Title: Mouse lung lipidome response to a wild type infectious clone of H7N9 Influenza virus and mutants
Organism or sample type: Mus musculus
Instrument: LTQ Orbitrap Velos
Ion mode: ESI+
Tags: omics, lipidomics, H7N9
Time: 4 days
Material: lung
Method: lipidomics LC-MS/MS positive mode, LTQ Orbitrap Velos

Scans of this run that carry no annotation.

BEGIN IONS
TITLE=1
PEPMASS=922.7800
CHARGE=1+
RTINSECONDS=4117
599.5681 12
600.5544 34
601.5564 37
602.5830 6
603.6448 5
623.5831 6
624.5504 11
625.5406 14
887.7930 7
905.8019 100
END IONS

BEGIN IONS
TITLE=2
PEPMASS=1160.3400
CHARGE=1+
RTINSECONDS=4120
326.1887 35
341.1475 49
366.2265 40
399.2540 39
400.1929 24
473.2977 37
475.3591 16
506.4007 100
510.6957 29
542.6828 14
548.3752 35
583.5966 33
600.7432 15
621.2590 15
650.4059 19
798.5098 15
811.9874 26
838.0251 26
883.2242 17
904.0226 20
939.0219 14
952.8878 15
987.0372 33
1014.0322 17
1018.8792 21
1026.1289 22
1037.2087 17
1072.1427 32
1096.8840 26
1100.0648 33
1109.2751 45
1116.8477 23
1124.9956 19
1130.1445 26
1142.1218 90
1143.1901 82
END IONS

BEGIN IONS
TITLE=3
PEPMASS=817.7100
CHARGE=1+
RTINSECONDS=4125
184.0235 100
185.0216 13
798.8091 9
799.7563 16
END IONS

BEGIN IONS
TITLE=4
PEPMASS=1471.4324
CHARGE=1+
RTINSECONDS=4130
342.2842 9
431.0075 6
565.3817 13
599.6338 30
717.6777 11
799.5117 5
843.7358 13
855.6068 14
871.5596 9
873.6217 82
895.7244 6
897.3938 11
977.3595 11
1050.7476 8
1053.4530 9
1110.3051 5
1201.6902 27
1244.4763 12
1302.4926 4
1342.3732 8
1355.4330 10
1372.2960 9
1422.9019 31
1423.5765 100
1454.4016 8
END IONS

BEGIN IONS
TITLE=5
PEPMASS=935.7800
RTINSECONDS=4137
588.6156 9
600.6074 4
601.6403 15
602.5762 27
635.4854 5
636.6136 12
637.5720 8
638.5841 12
650.6074 5
900.8263 8
917.8486 6
918.8293 100
END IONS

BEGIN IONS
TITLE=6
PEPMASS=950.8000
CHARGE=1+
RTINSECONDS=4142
493.4591 2
601.6223 3
602.5520 7
603.5894 16
604.5723 17
605.5866 12
606.6841 1
619.4362 1
621.5780 8
622.5807 12
623.5031 2
624.6973 2
626.5867 1
627.5558 2
628.6188 2
629.6443 2
631.7404 1
645.5168 11
646.5758 14
647.4885 1
648.6393 1
649.6241 3
650.6094 4
651.5303 2
652.6517 3
653.6005 1
669.5326 1
671.5205 2
693.5808 6
694.6105 12
763.7954 1
915.8691 2
932.9120 4
933.8577 24
934.7367 2
950.7977 100
END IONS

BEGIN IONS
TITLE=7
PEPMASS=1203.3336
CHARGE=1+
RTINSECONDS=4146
147.0651 5
149.0450 91
150.0442 7
167.0556 21
207.0336 6
209.0116 7
221.0845 97
222.0846 19
225.0432 87
226.0423 12
239.0950 50
240.0952 8
266.9981 8
281.0515 74
282.0519 21
283.0297 7
285.0101 38
286.0104 10
299.0620 100
300.0618 25
341.0187 53
342.0184 22
344.9759 18
345.9770 5
355.0703 95
356.0713 31
359.0288 74
360.0304 30
400.9872 12
401.9849 5
415.0365 25
416.0385 15
418.9984 8
429.0903 16
430.0906 7
475.0025 5
END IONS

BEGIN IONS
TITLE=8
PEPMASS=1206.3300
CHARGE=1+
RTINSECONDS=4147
251.0175 8
265.0869 8
266.9044 10
267.9566 12
269.0350 10
281.0496 53
282.0304 33
283.0538 26
324.9843 24
326.9964 20
328.0398 10
340.9875 51
342.0007 24
342.9639 36
344.0793 16
355.0469 64
355.9881 49
357.0193 72
358.0463 20
358.9817 10
371.1047 8
414.9984 9
429.0850 95
430.0560 82
431.0735 100
432.2041 40
433.1595 18
503.1177 35
504.1795 46
505.1327 66
506.1733 29
507.1811 12
1172.7250 16
1173.3843 17
1187.9991 8
1189.2625 25
END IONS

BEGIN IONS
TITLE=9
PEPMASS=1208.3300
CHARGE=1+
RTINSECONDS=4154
250.9507 13
267.0493 9
268.1885 18
281.0790 25
282.1695 25
283.0514 46
284.0389 12
297.0515 10
327.0844 21
328.9806 12
341.1072 28
342.0399 20
342.9833 27
344.0973 11
355.1381 20
356.1048 35
357.0431 67
358.0613 24
359.0102 14
429.1263 50
430.1900 40
431.1645 100
432.1611 53
433.0803 33
434.0605 16
503.3275 25
504.1465 17
505.2440 34
506.1269 21
507.1862 32
581.1597 9
818.3407 9
1174.1400 11
1174.9385 39
1190.2361 19
1191.2029 19
END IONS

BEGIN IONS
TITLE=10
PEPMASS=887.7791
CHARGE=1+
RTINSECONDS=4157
549.5575 6
587.6053 6
588.5654 11
589.5306 14
590.5480 14
600.6595 8
601.5558 12
602.6432 18
852.8340 9
869.0739 7
869.8663 13
870.8279 100
END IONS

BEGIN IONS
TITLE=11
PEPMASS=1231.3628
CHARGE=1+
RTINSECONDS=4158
282.1549 34
302.1821 7
356.3105 21
441.4629 7
448.5286 7
461.3774 6
503.2324 7
504.1506 12
545.0037 11
545.7112 15
572.2616 17
576.3177 5
589.5567 24
625.4545 12
679.5442 18
692.7145 12
713.7685 9
721.3623 6
779.9325 10
851.6631 17
863.5522 21
882.1289 11
896.0890 7
957.8876 16
966.0994 14
978.1505 37
979.8242 23
1024.7336 20
1059.0012 15
1086.8291 15
1094.2067 10
1101.2369 15
1171.4139 36
1195.3254 22
1213.2155 100
1214.4094 16
END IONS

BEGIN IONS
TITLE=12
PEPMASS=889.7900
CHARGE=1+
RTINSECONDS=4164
573.5626 5
574.6044 9
575.6538 11
576.5164 10
578.6450 5
589.5807 12
590.5837 21
591.5746 13
592.6674 7
601.8003 7
602.6724 6
607.5698 7
609.5861 9
611.6230 4
615.5248 6
616.5914 6
617.6090 11
618.5382 19
619.6313 5
621.5963 6
623.6479 5
829.8354 7
830.8511 4
854.7729 29
871.0256 8
871.9246 16
872.7797 100
889.7933 82
END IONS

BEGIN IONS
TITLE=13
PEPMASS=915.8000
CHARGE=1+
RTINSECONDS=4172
599.6229 9
600.6039 7
601.6370 14
602.6080 16
615.5162 19
616.5999 23
617.6357 18
618.6483 25
633.6908 5
855.9001 7
880.9121 16
897.2574 14
898.1411 18
898.8428 100
END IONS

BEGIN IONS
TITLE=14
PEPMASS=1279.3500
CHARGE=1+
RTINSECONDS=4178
267.0713 25
269.0694 7
281.0033 84
282.0562 25
283.0836 7
284.1288 8
299.0324 6
324.9739 20
325.9561 10
326.9519 23
328.2044 6
341.1282 40
341.9763 28
342.9962 25
355.0044 95
356.1110 86
357.0335 64
358.0823 23
369.2443 6
415.0581 12
416.0879 5
417.0515 9
429.1804 100
430.1726 89
431.1744 54
432.0971 29
503.1159 33
504.1521 48
505.1357 54
506.1589 29
578.1145 7
579.1669 5
1024.1331 8
1245.4583 9
1246.3224 23
1262.4260 9
END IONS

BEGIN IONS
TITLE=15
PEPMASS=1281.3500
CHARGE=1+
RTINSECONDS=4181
267.1043 23
281.1218 42
282.0951 30
283.1349 35
284.2576 9
327.0698 15
341.1965 21
342.1044 46
343.1088 30
344.0863 14
355.1199 86
356.0994 66
357.1374 65
358.2116 46
359.0957 9
360.1085 8
429.0869 68
430.1241 76
431.1548 100
432.1896 49
433.1958 18
434.3104 12
503.2710 27
504.2148 33
505.2794 42
506.2217 30
507.2733 19
508.2426 10
579.2054 7
580.3583 18
581.2333 9
1026.1433 11
1027.2456 7
1247.2427 23
1248.1599 20
1264.1537 9
END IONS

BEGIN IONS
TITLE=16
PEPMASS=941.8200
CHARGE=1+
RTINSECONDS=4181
306.2400 15
535.5927 13
576.6121 23
600.6639 13
602.4087 17
604.6158 15
605.6442 11
607.8416 11
611.5992 12
615.1885 12
619.7230 23
629.6217 11
637.7559 11
643.6598 17
658.2443 16
659.4589 21
661.6529 15
669.7062 19
673.6852 15
685.6578 75
721.4994 11
741.5187 11
753.8616 18
843.9552 11
853.9388 14
856.7562 16
865.6161 13
867.6926 13
881.8234 19
882.9188 22
883.8529 12
896.9701 16
905.8232 14
906.8676 20
923.8411 100
924.9935 69
END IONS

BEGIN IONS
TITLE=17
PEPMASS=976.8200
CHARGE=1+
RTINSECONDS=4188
602.6766 5
603.7117 5
626.5999 7
627.5901 10
628.6371 9
629.5863 9
630.5936 7
631.6034 6
653.6129 9
654.5952 21
655.6306 25
676.6101 7
677.5984 9
702.6218 5
703.6194 7
941.8641 6
959.8529 100
END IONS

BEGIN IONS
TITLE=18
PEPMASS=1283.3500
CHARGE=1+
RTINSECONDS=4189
266.9558 9
267.9363 8
269.0489 12
281.0091 24
282.0401 22
283.0654 39
284.0191 11
325.0613 9
326.9579 14
328.9801 11
341.0251 17
342.0486 17
343.0134 35
344.0726 17
345.0340 9
355.1230 34
356.0212 31
357.0271 100
358.0672 55
359.0612 38
360.2172 9
429.0688 38
430.1020 34
431.0608 56
432.0425 52
433.1750 28
434.0966 8
503.3078 20
504.2510 12
505.1569 32
506.0389 29
507.1323 38
508.0941 15
1248.4004 10
1249.8750 29
1266.3553 16
END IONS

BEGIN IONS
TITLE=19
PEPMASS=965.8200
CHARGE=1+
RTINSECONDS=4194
576.5254 7
577.6780 7
578.6133 7
590.5204 12
592.5010 9
603.6021 21
604.5604 31
614.5073 6
616.6364 9
618.5615 21
620.6846 19
627.5782 12
631.6636 8
632.7024 7
635.8182 11
644.7037 10
646.6318 11
650.6134 10
665.6709 14
666.6221 29
667.5118 9
687.6702 8
692.6406 16
709.8315 7
746.2371 6
791.5895 7
835.7922 6
877.9160 8
884.7449 10
902.7197 17
905.9242 16
919.9774 6
929.8796 7
930.8767 38
947.7909 69
948.9052 100
END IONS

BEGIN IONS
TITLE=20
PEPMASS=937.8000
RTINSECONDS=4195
590.6990 8
603.5980 11
604.6051 26
615.5952 9
616.6095 17
624.6117 5
636.6414 5
637.6740 7
638.6204 15
639.6327 5
640.5807 7
650.6619 6
652.6854 4
902.9240 7
920.0562 5
920.8851 100
END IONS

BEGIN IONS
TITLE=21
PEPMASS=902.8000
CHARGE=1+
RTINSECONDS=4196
351.2467 4
573.6260 10
574.5833 8
577.6302 5
578.5756 5
579.6740 6
580.6118 4
600.6543 5
601.6244 12
602.5654 17
603.5706 22
604.5559 18
605.5996 16
606.6157 7
607.7024 5
621.5427 9
623.5653 10
625.6155 4
628.6515 8
629.5784 6
645.5409 27
646.5155 22
647.6069 9
867.9465 8
884.9656 10
885.8478 100
902.8103 96
END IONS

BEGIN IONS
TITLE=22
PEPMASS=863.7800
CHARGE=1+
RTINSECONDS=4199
313.2661 8
339.2854 9
507.4910 9
523.5621 6
525.4719 17
527.5707 5
533.4747 11
543.5712 13
551.5322 19
561.5854 6
562.5247 17
563.5348 37
564.5712 48
565.5707 46
566.5426 37
569.5359 9
574.5605 5
575.5959 15
576.5534 27
577.5372 41
578.5629 32
579.5507 7
581.4916 5
588.5657 19
589.5565 40
590.5555 41
591.5415 17
592.5782 12
602.5776 13
603.5625 36
604.5834 36
607.5417 5
618.6002 6
828.8853 14
845.8630 16
846.8312 100
END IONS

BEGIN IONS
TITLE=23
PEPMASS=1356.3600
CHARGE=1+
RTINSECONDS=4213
327.2127 96
355.2812 53
429.3854 15
443.4837 70
1101.0822 31
1262.4985 100
END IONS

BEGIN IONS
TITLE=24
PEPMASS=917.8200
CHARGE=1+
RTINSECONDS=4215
339.3752 4
575.5874 6
576.5368 6
600.6349 8
601.6669 20
602.5337 25
604.5703 18
617.5415 38
618.5494 100
619.5336 11
620.6725 22
635.7443 4
661.5878 8
857.7611 4
858.8158 8
872.8009 7
882.7811 20
898.8971 6
899.8929 15
900.8645 57
END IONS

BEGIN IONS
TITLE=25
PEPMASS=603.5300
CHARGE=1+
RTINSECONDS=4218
135.1088 9
149.1422 9
151.1429 5
163.1627 7
165.1572 4
245.2541 6
246.2504 5
247.2788 23
263.2722 17
264.2881 11
265.2952 100
266.2758 16
319.3215 18
320.3252 20
321.3239 23
322.3258 5
339.3524 24
340.3434 7
510.5515 5
511.5675 5
528.5908 15
529.5671 21
546.5945 17
547.5999 11
584.6268 5
END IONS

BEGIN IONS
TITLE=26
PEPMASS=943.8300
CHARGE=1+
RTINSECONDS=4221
350.4172 3
467.4931 3
482.5826 3
575.5572 5
576.6419 5
577.7089 12
578.7200 8
592.8237 3
601.6047 12
602.6229 4
604.5758 8
615.5873 10
616.6783 7
617.5806 3
618.6947 3
625.7673 4
644.6987 4
646.5931 3
660.6050 6
661.7198 13
663.6616 5
687.6812 11
738.5956 2
783.9530 3
799.5813 3
845.9142 6
883.8624 9
884.9281 9
898.0093 6
899.8135 4
908.0950 9
911.7892 3
925.3552 4
926.0409 32
926.8239 15
943.8397 100
END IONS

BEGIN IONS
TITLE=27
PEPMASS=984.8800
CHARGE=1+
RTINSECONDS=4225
480.5723 8
540.6008 8
575.6987 10
576.6259 20
577.6032 9
578.6631 11
601.5925 25
602.5787 20
603.5699 21
604.5922 17
605.7306 11
614.6186 14
619.5799 13
627.5392 8
652.6392 15
655.7532 11
656.5592 19
660.5856 8
670.5238 7
682.6850 8
700.6801 23
702.7443 22
730.6096 19
885.0018 9
891.8539 11
921.7676 17
924.8685 51
926.2568 14
938.1074 16
939.7000 15
943.0275 8
949.0603 12
950.9790 14
966.3591 50
967.0342 100
967.8673 36
END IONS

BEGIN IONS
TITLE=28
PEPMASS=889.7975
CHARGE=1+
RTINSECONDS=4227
575.5977 5
576.5431 13
589.6079 50
590.5956 100
591.5657 24
592.5900 43
601.5486 28
602.5613 66
603.5733 12
604.6653 26
616.6874 7
617.6294 6
618.6307 8
854.8169 9
871.7106 10
872.8433 71
END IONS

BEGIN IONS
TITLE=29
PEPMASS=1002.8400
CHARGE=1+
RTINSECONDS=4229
629.5521 4
651.6033 6
653.6281 30
655.6376 12
656.6517 11
657.6508 12
681.6748 8
701.6278 4
703.6398 18
967.9225 6
985.9124 100
END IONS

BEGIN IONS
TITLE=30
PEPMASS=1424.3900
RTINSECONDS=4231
294.9655 8
341.0776 24
355.1313 37
369.1989 7
415.3347 10
429.1539 100
503.1010 46
577.3116 7
785.8214 6
787.6718 11
800.7343 5
980.5647 5
1196.1033 9
1358.6777 8
1364.2365 12
1388.4938 12
1389.5729 6
1406.4094 22
1415.5031 11
END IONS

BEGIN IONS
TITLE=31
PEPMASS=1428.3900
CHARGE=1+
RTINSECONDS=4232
295.1846 10
296.9920 13
325.0843 18
327.0287 18
329.0022 7
340.8453 61
341.9901 22
344.0172 8
355.1463 35
356.1009 35
357.1096 41
361.1503 8
429.1409 100
430.1110 41
431.2844 67
432.2606 21
433.0483 18
504.2083 21
505.1343 38
577.4563 23
629.4924 18
653.2725 31
851.6313 16
895.9868 18
1099.3254 16
1140.1102 26
1171.9861 7
1270.3240 15
1314.4883 9
1368.2587 38
1369.4139 22
1370.3467 13
1394.6118 18
1395.5162 21
1409.6981 16
1410.5530 43
END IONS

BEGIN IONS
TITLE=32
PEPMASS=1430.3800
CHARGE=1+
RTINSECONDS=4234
297.1071 19
326.9439 30
329.0341 13
340.2964 11
341.1980 58
342.9391 31
345.0303 20
355.2234 45
356.9621 9
417.3686 11
429.2609 40
431.2458 100
433.2630 39
504.1319 38
875.0930 14
1101.4015 32
1383.7355 25
END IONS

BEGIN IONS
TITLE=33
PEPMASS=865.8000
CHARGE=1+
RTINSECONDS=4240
261.1526 15
289.2415 17
507.4898 16
509.4717 15
525.5157 34
527.5206 50
535.6206 17
543.5450 21
545.5576 21
553.5472 42
563.5249 20
564.5883 58
565.5593 100
566.5722 97
567.5773 36
568.5620 27
571.6013 22
576.5881 20
577.5731 47
578.5630 68
579.5516 54
580.5930 52
581.5910 11
583.5400 13
589.5994 11
590.6105 39
591.5862 94
592.5773 83
593.5685 19
594.5997 16
604.5621 11
605.5790 30
606.5721 23
609.5885 15
847.8450 28
848.8467 59
END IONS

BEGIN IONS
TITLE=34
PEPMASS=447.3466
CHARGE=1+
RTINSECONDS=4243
85.1156 17
99.0893 14
141.0904 70
148.9943 6
289.1040 100
307.1858 31
END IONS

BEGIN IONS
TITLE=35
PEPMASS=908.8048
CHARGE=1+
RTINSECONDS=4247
93.0720 14
109.1014 18
119.0911 13
142.9709 13
180.2286 13
184.0727 54
203.0719 13
258.8329 19
286.0154 14
311.2371 55
312.2407 34
362.3451 14
524.2843 18
582.2379 15
603.5359 50
604.5369 100
624.4986 17
625.5162 64
626.5201 88
END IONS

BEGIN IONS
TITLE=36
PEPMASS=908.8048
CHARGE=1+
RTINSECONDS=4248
311.2567 8
429.0190 5
431.1944 5
561.6268 17
575.4691 9
577.5842 8
579.5452 16
580.5892 11
587.5837 25
589.5505 6
593.6171 52
603.6537 14
604.5585 7
607.4891 7
609.6099 6
611.6504 14
617.5945 15
621.6780 5
622.5721 5
623.6162 20
624.6398 17
625.5415 100
626.5779 55
627.5446 7
635.5372 40
649.6321 9
650.5399 19
651.5620 35
652.5826 14
855.6978 7
873.8413 11
889.9232 5
890.8940 16
891.8008 99
END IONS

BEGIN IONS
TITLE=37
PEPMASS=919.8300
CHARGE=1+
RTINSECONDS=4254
577.6181 10
578.7108 5
591.5073 7
601.6027 13
602.5123 13
603.7437 23
604.7401 44
617.5750 9
618.6067 13
619.5936 45
620.6022 100
621.5687 8
623.5847 5
635.5120 5
637.6405 9
639.5989 9
646.6671 7
663.7712 8
745.8135 4
817.6625 4
861.8875 6
874.6913 5
884.9362 28
902.0205 30
902.9961 29
END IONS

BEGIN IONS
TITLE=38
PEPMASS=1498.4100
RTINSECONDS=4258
325.0890 5
341.0984 22
355.1506 62
356.1581 4
369.3289 6
401.0285 5
415.1787 11
429.1465 100
429.9330 4
503.2611 35
577.3207 22
724.4816 11
725.2180 12
1021.4545 8
1225.1796 14
1304.1798 6
1380.3861 14
1480.1837 25
END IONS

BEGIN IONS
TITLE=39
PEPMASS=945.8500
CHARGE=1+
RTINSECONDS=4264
531.5492 11
548.5115 12
578.6749 18
601.5308 9
603.4542 19
604.6046 46
605.7841 9
606.6825 12
615.5792 17
617.5704 17
618.5941 35
619.4797 20
620.6221 24
624.4467 12
630.6454 10
631.6378 25
644.3777 10
645.6171 9
648.5814 12
663.4856 24
665.6049 14
689.5115 10
728.9102 9
772.8383 12
777.7076 12
826.7206 10
827.9242 9
850.7855 12
884.2043 10
899.6926 12
900.6785 21
904.0057 14
909.8215 13
910.9956 35
927.7222 100
928.9581 51
END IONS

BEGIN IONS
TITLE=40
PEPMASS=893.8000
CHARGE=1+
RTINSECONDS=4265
339.3788 4
527.6805 12
537.5938 9
555.6292 15
575.6029 5
576.6132 5
577.6110 18
578.5837 47
579.6535 4
580.7600 6
591.5876 10
592.5833 20
593.6028 43
594.5879 48
601.6130 7
602.6937 11
605.7163 6
606.7843 7
611.5959 5
619.6191 40
620.6158 100
621.5134 6
840.9021 6
858.8372 28
875.8065 25
876.8643 49
END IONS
